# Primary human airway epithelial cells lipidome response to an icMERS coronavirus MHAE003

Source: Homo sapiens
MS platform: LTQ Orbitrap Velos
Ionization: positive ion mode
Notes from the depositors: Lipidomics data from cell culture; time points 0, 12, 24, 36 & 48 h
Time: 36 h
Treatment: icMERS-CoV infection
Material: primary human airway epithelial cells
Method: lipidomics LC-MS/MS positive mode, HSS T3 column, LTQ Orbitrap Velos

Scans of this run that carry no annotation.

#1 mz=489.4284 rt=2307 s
265.227:4 305.357:3 317.352:4 358.655:8 363.371:6 375.356:4 387.407:4 401.112:9 404.241:7 405.333:4 429.442:11 430.886:6 432.766:5 433.482:9 453.517:6 471.565:100 472.562:20 481.064:4

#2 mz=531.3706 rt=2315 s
181.224:4 203.178:4 234.210:4 400.675:5 405.695:4 447.505:5 458.840:5 471.440:17 472.713:6 475.456:22 484.676:4 485.548:7 488.712:4 494.764:4 512.598:26 513.624:100 514.562:16 519.985:4

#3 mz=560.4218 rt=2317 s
441.424:11 471.749:4 473.450:100 474.470:9 475.414:7 497.564:7 498.599:13 499.593:6 500.451:7 501.651:4 502.594:11 504.533:9 516.476:4 532.569:4 541.588:33 542.590:48 543.609:26 551.975:8

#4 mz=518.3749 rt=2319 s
305.131:3 361.193:84 417.255:100 473.318:39

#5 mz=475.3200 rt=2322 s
96.978:3 137.127:2 144.021:3 156.039:3 185.095:3 283.301:3 305.116:4 306.131:6 307.136:5 361.191:11 362.196:64 363.199:100 418.259:11 419.261:55

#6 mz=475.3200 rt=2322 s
361.284:1 362.302:7 363.306:7 417.362:10 418.397:76 419.371:100 420.213:2 457.559:2

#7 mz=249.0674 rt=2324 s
64.903:2 76.981:3 83.115:4 95.077:3 121.011:4 129.122:4 132.166:100 132.858:5 151.026:10 163.835:5 171.163:8 173.195:3 178.053:2 186.987:2 192.222:58 203.179:10 207.265:14 221.187:4

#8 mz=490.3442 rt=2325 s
108.899:14 123.127:18 165.050:22 360.870:15 371.381:16 389.670:19 417.448:23 431.496:69 433.656:100 434.814:25 435.672:33 449.838:22 455.651:78 456.381:16 459.677:32 472.658:33 474.460:54 482.985:15

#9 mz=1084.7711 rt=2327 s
227.232:47 227.916:5 255.265:100 255.928:10 271.268:2 359.443:5 469.494:1 487.584:2 515.616:2 559.566:2 575.471:1 603.598:1 647.745:1 813.828:1 841.953:2 857.834:1 1066.977:2 1068.005:21

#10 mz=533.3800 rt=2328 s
330.931:2 359.432:2 409.501:1 411.377:1 418.440:3 441.531:2 448.374:2 473.531:90 474.473:100 477.518:2 489.839:2 497.774:5 501.667:2 503.478:3 514.746:7 515.620:41 516.568:7 525.026:3

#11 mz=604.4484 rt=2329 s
132.096:100 247.274:9 319.390:8 341.414:10 473.653:11 491.742:7 492.674:7 519.280:16 544.627:15 545.630:10 546.637:15 548.506:8 559.587:13 560.630:7 569.605:9 585.818:30 586.690:55 587.646:36

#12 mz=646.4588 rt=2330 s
156.191:48 174.161:98 174.818:13 184.227:4 495.436:3 541.679:5 545.715:4 548.840:11 562.189:3 570.790:5 586.699:5 588.771:5 599.961:3 602.688:4 614.893:5 628.566:100 629.565:22 637.812:4

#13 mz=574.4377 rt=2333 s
311.693:5 443.196:6 472.789:12 474.518:100 475.515:87 476.425:5 489.508:13 511.753:6 516.562:60 518.631:12 519.298:8 529.460:25 539.617:8 555.661:10 556.643:42 557.707:11 565.005:15 565.928:10

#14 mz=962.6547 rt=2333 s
683.768:35 699.742:100 840.522:29 843.729:30 846.842:31 877.164:31 877.805:75 878.815:41 880.721:31 893.204:34 901.886:32 903.695:70 904.893:76 926.357:39 927.944:56 931.941:27 944.882:83 945.939:66

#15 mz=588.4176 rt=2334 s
435.688:11 473.543:100 474.559:16 486.788:14 503.539:21 515.679:15 525.523:11 527.608:34 528.525:11 529.764:12 530.709:56 543.698:27 544.644:15 545.565:21 552.793:11 569.963:27 570.667:93 571.679:47

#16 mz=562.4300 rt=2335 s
390.459:20 467.282:100 473.536:16 475.492:52 476.723:16 477.676:17 499.610:16 500.509:24 501.534:28 502.538:19 503.485:14 504.651:15 505.769:15 517.630:13 519.563:14 543.668:55 544.631:92 545.532:37

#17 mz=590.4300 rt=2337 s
280.302:33 390.394:5 473.715:3 476.424:4 488.837:3 505.500:9 506.519:3 527.516:7 530.479:11 532.765:5 534.475:4 544.796:3 545.582:4 546.722:4 554.700:6 555.596:5 572.578:44 573.604:100

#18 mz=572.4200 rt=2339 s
100.112:100 361.194:4 417.256:15 473.318:16 514.345:3

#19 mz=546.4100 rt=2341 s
403.418:5 428.497:4 461.049:6 461.777:4 472.674:6 473.458:100 474.409:36 486.571:8 487.533:7 488.422:6 490.319:16 500.665:4 501.716:6 506.815:7 510.774:5 527.854:23 528.662:41 529.528:88

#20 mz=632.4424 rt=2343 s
142.147:14 160.202:38 208.064:3 432.505:3 473.501:4 475.456:3 485.120:3 519.832:5 527.591:21 532.634:3 545.642:19 547.586:5 572.541:4 574.544:4 596.719:5 597.505:5 614.542:100 615.586:10

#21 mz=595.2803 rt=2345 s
239.275:35 240.030:2 322.076:26 335.190:1 450.480:1 510.435:1 534.994:2 536.996:2 537.958:1 539.457:2 550.617:1 551.766:1 553.533:1 575.977:2 576.685:6 577.677:31 578.400:100 579.331:3

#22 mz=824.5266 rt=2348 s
184.099:14 227.286:7 523.560:3 639.723:26 641.758:11 659.530:4 683.805:10 692.718:5 701.751:4 710.781:3 737.680:5 739.520:9 764.756:11 765.742:100 766.827:6 781.755:24 806.830:35 807.846:21

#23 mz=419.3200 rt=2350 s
85.112:17 127.116:86 127.959:3 149.011:16 167.039:25 273.315:4 275.146:100 276.079:3 279.093:4 293.277:86 294.023:4 359.174:6 361.383:6 362.329:20 363.334:57 373.446:6 401.400:45 402.442:6

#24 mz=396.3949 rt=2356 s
95.122:3 129.871:2 140.184:2 150.083:2 150.968:4 155.035:2 186.207:2 254.012:2 285.893:2 298.282:7 307.253:3 309.369:3 312.159:2 324.287:2 352.718:4 354.429:7 368.439:33 378.457:100

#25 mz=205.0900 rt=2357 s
61.063:9 120.092:6 121.902:17 125.036:5 128.115:12 148.138:9 149.184:100 157.092:3 160.190:3 163.166:39 164.072:36 166.907:5 193.134:3

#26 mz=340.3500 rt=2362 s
109.113:47 111.120:64 112.098:43 135.134:31 136.116:42 139.122:38 178.220:46 184.099:45 198.256:51 213.262:78 226.251:36 227.250:96 234.274:46 238.259:31 242.304:36 269.329:100 283.355:73

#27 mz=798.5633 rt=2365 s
184.091:100 284.321:4 409.345:4 461.289:16 516.564:5 522.510:5 532.468:4 615.742:4 639.867:3 657.779:11 675.842:5 711.736:7 739.699:37 740.734:6 755.698:6 762.926:4 764.745:4 780.775:61

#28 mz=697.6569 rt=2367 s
295.326:7 369.258:10 509.666:7 573.818:12 577.821:17 599.811:100 600.755:18 612.731:11 620.308:6 637.755:9 638.639:36 639.759:15 652.015:8 653.562:11 662.745:10 679.768:29 680.753:25 681.882:8

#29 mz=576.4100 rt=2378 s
445.654:8 475.562:11 476.517:17 489.438:34 490.736:9 491.502:29 516.528:48 517.656:13 518.679:24 519.566:12 529.678:9 531.691:29 532.480:8 539.547:8 540.690:10 557.755:38 558.765:100 559.633:49

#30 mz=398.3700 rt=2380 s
133.144:3 199.239:5 281.714:5 296.682:12 298.933:20 299.672:10 310.093:5 324.244:7 333.985:6 350.767:9 356.681:10 363.687:6 366.652:10 368.666:54 370.437:6 380.727:100

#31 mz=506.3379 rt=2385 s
169.074:7 257.086:4 373.410:4 418.514:8 421.153:11 443.457:4 446.486:11 447.678:8 459.703:4 461.554:6 462.271:5 463.394:5 470.051:4 470.712:13 487.798:19 488.565:100 489.537:24 497.753:14

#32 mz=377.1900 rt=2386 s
151.086:1 265.090:4 317.259:1 320.391:3 321.231:100 321.951:2 331.658:1 341.392:1 359.435:12

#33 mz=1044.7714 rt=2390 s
227.229:59 228.079:3 255.299:100 256.229:7 315.383:2 359.290:4 387.415:8 431.478:1 700.920:1 774.070:1 801.998:1 1027.489:10 1028.204:14

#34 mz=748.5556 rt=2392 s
184.124:6 227.266:100 228.031:6 487.452:2 522.557:2 531.532:2 549.661:1 607.790:1 730.806:17 731.752:61

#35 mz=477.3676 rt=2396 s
165.076:9 240.222:9 293.356:9 349.678:13 357.304:11 393.457:20 403.679:16 413.408:10 417.443:51 418.286:17 419.441:36 421.274:82 421.890:15 431.676:33 441.522:67 449.760:13 458.539:39 460.489:100

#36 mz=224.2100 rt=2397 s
100.010:2 127.160:9 138.172:100 153.178:11 154.136:3 155.044:2 165.164:5 177.201:2

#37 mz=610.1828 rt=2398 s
149.045:46 167.055:16 221.084:48 225.043:8 239.095:32 266.999:4 268.978:3 281.051:26 285.010:100 296.331:4 299.062:46 344.976:16 353.398:4 355.070:96 359.028:3 400.985:21 415.036:9 418.996:20

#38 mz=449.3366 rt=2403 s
163.159:36 235.251:28 287.269:25 291.334:31 307.371:46 323.333:28 333.391:32 335.344:37 345.409:27 363.936:34 365.146:55 377.653:26 393.178:100 404.471:35 407.480:24 421.663:26 433.411:59 441.427:24

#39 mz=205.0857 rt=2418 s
93.881:13 104.133:18 111.145:4 119.114:5 121.073:17 135.093:44 145.117:32 149.065:100 151.986:4 161.089:22 163.198:77 188.189:54 197.111:5

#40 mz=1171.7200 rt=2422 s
580.488:27 700.035:40 735.965:31 745.175:21 794.026:38 852.024:25 864.854:56 911.843:43 926.880:32 951.432:55 1019.828:19 1040.662:36 1073.839:17 1086.888:25 1128.220:31 1133.699:28 1148.880:17 1154.040:100

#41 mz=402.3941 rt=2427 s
97.056:23 115.138:100 141.097:6 212.999:6 265.246:4 280.728:4 297.301:10 314.275:4 317.256:5 339.393:8 342.393:5 347.373:7 357.361:8 360.942:7 383.413:7 384.471:62 385.385:43 393.759:8

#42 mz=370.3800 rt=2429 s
95.087:2 97.101:4 109.101:3 116.968:14 159.015:3 195.036:100 252.955:4 268.950:6 274.795:2 284.326:3 300.326:5 310.997:7 324.334:3 325.337:4 328.079:3 329.006:7 352.362:9 353.044:5

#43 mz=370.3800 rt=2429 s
97.105:6 195.204:31 203.161:9 258.262:5 269.157:18 277.334:6 295.234:23 296.057:5 298.837:7 311.137:14 311.845:7 315.357:9 328.297:20 329.247:86 331.411:8 353.410:100 354.087:6 356.919:6

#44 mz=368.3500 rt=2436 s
109.082:16 123.156:10 125.124:6 132.139:4 151.148:13 167.155:3 306.261:7 321.783:5 324.247:100 326.237:6 341.315:69 352.131:3

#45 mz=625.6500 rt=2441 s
296.201:8 315.063:100 343.357:7 443.375:9 451.726:7 501.602:7 510.401:9 535.028:10 551.580:8 553.526:10 565.288:9 565.892:7 567.755:20 569.539:31 593.726:7 607.701:57 608.678:20 617.288:7

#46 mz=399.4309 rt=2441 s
88.064:1 123.167:2 129.145:4 199.148:15 199.877:3 229.284:1 253.904:1 255.268:35 257.100:2 273.301:21 287.182:4 299.330:100 300.236:8 301.156:2 354.857:3 369.691:3 381.457:40 391.104:2

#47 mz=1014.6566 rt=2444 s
510.689:14 528.792:100 690.848:25 798.898:3 849.964:3 851.504:3 852.864:48 872.145:3 900.805:3 929.802:8 944.601:3 951.849:2 954.919:3 962.170:3 969.915:3 980.259:3 996.839:16 997.871:7

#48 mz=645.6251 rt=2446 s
335.243:27 532.691:25 533.608:100 534.584:7 542.736:12 557.685:5 560.215:10 582.661:8 585.695:11 587.645:18 589.610:9 597.960:6 598.825:34 609.811:8 627.775:50 628.840:21 630.725:18 637.408:7

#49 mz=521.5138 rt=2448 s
191.197:3 239.303:4 265.160:8 351.714:3 365.452:3 377.451:5 385.463:9 422.317:4 433.663:3 447.401:5 461.410:16 462.381:3 463.551:8 464.528:3 475.731:4 485.734:15 503.561:100 504.549:28

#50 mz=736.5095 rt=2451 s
184.126:17 227.286:11 373.368:10 425.714:10 551.800:11 595.786:24 612.755:9 638.763:25 648.720:9 651.713:20 676.283:18 677.140:18 677.810:18 678.595:8 692.508:11 701.578:10 718.521:100 719.750:38

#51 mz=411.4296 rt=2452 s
111.085:8 123.092:13 217.150:47 271.315:14 307.380:8 327.336:19 334.964:20 337.751:8 338.413:7 351.255:100 353.373:15 355.439:54 367.419:18 369.427:38 370.419:21 376.400:17 382.693:32 392.703:36

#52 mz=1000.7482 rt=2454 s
227.229:60 228.255:2 255.247:100 256.121:4 271.223:4 299.347:4 359.394:6 387.472:6 431.397:1 757.747:2 838.823:1 909.768:1 982.837:2 983.982:13

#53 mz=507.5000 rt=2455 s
109.116:4 183.219:5 225.182:6 227.228:59 228.231:8 253.314:9 255.291:87 279.329:5 340.888:4 394.096:4 398.845:6 443.864:4 449.655:7 450.535:3 451.658:4 471.578:42 490.659:12 498.980:100

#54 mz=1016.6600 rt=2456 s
512.695:15 528.824:53 529.765:100 530.706:81 653.168:13 691.028:25 691.789:14 692.811:30 754.898:17 853.109:42 853.893:28 854.869:57 897.841:18 929.787:20 931.799:27 963.248:13 998.961:42 999.877:17

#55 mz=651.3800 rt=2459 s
184.073:15 185.077:4 186.078:1 483.193:11 511.225:2 539.255:100 595.318:54 651.382:11

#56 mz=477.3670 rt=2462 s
151.154:34 165.145:19 191.229:11 207.214:9 221.283:10 251.315:13 319.348:10 335.387:16 373.418:11 391.678:9 414.847:11 420.694:28 421.502:26 431.748:25 432.701:9 458.778:39 460.494:100 468.712:19

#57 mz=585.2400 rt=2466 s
210.088:1 340.169:19 340.810:1 371.318:3 466.792:1 467.690:1 475.510:2 522.498:1 524.715:1 528.662:1 529.591:4 539.722:1 540.656:1 549.815:1 566.651:11 567.815:41 568.426:100 569.331:2

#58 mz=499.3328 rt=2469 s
387.208:13 443.271:100 499.333:17

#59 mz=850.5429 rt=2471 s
287.068:25 566.479:16 567.648:9 665.801:45 708.895:11 752.913:12 763.787:100 765.858:39 787.899:13 790.871:26 791.876:39 792.901:15 806.832:10 807.825:10 814.907:15 832.185:9 832.899:58 833.874:10

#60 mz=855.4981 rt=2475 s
265.116:2 283.106:93 284.122:4 506.565:1 573.705:38 575.192:3 595.689:100 601.558:2 613.668:8 619.511:1 669.898:2 670.745:10 770.730:6 795.833:2 796.762:2 812.041:2 837.819:5 838.853:1

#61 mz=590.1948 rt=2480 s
97.942:4 105.076:4 133.086:9 267.190:5 298.845:5 351.245:4 408.494:4 429.059:5 453.290:5 464.056:4 478.042:4 590.194:100

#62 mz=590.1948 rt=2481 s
308.232:4 324.795:6 379.419:4 407.458:5 444.943:3 505.475:5 513.575:3 514.586:4 530.278:14 531.721:12 532.681:5 544.528:3 553.969:3 554.641:7 571.664:32 572.607:43 573.540:100 582.286:3

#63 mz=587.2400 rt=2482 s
340.170:4 341.167:5 342.293:9 342.959:1 411.374:1 444.505:1 449.244:1 502.445:2 517.505:1 527.325:4 529.728:4 531.273:2 542.951:2 545.727:3 550.562:2 555.564:2 569.540:35 570.414:100

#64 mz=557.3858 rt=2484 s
393.464:4 411.152:5 412.701:7 439.290:6 473.169:5 493.800:7 497.273:16 499.414:11 500.612:9 501.430:26 512.492:12 513.532:5 521.449:7 525.534:5 538.691:32 539.543:100 540.502:46 548.721:4

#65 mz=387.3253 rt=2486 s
201.247:100 219.224:7 219.931:1 331.375:11 368.655:1

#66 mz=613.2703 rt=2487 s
282.182:7 355.166:26 356.159:59 357.164:87 358.142:100 488.659:41 501.363:10 553.312:17 554.435:7 555.565:8 557.421:14 568.696:9 569.521:8 577.602:11 580.312:11 594.758:27 595.652:50 596.593:20

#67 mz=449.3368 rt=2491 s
109.124:17 123.111:20 165.211:37 179.178:24 183.176:21 193.234:27 221.229:24 307.310:16 361.422:19 365.421:22 377.447:16 385.706:13 391.449:42 393.484:100 413.437:99 421.508:13 432.395:31 433.277:21

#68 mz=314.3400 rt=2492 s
126.916:7 136.022:7 151.137:18 182.151:19 183.145:10 184.232:27 195.947:15 198.130:12 212.918:8 232.264:19 252.879:12 253.725:24 270.087:9 272.326:17 272.960:15 286.342:13 287.173:8 297.350:100

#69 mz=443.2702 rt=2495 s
275.083:2 331.146:35 387.208:96 443.271:100

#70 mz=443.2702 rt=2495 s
331.333:3 387.374:100 388.190:5 424.859:1

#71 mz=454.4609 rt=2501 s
143.174:11 143.926:4 284.351:2 372.957:2 378.821:4 381.422:2 391.467:8 392.362:2 393.726:2 399.432:2 408.754:6 410.291:3 412.314:3 418.740:5 422.672:6 437.535:100 438.500:5 445.770:4

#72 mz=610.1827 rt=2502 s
149.045:16 167.055:6 221.084:24 225.042:3 239.095:15 266.999:2 268.979:2 281.051:10 285.010:29 299.062:20 344.977:5 355.070:100 359.029:1 373.080:2 400.985:9 415.036:10 418.995:9 489.055:2

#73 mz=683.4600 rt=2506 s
119.106:5 146.982:9 266.208:5 314.340:21 329.870:7 352.652:5 370.404:16 397.651:6 401.003:5 415.860:5 426.497:5 500.443:82 559.578:6 583.292:7 613.016:6 624.437:100 662.379:6 678.142:5

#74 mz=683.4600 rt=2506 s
371.446:4 493.739:4 494.772:3 547.729:3 553.329:6 559.676:2 563.854:7 571.731:3 582.848:3 585.773:3 598.515:3 621.793:2 623.543:8 624.683:100 625.599:9 664.706:4 665.688:16 666.587:22
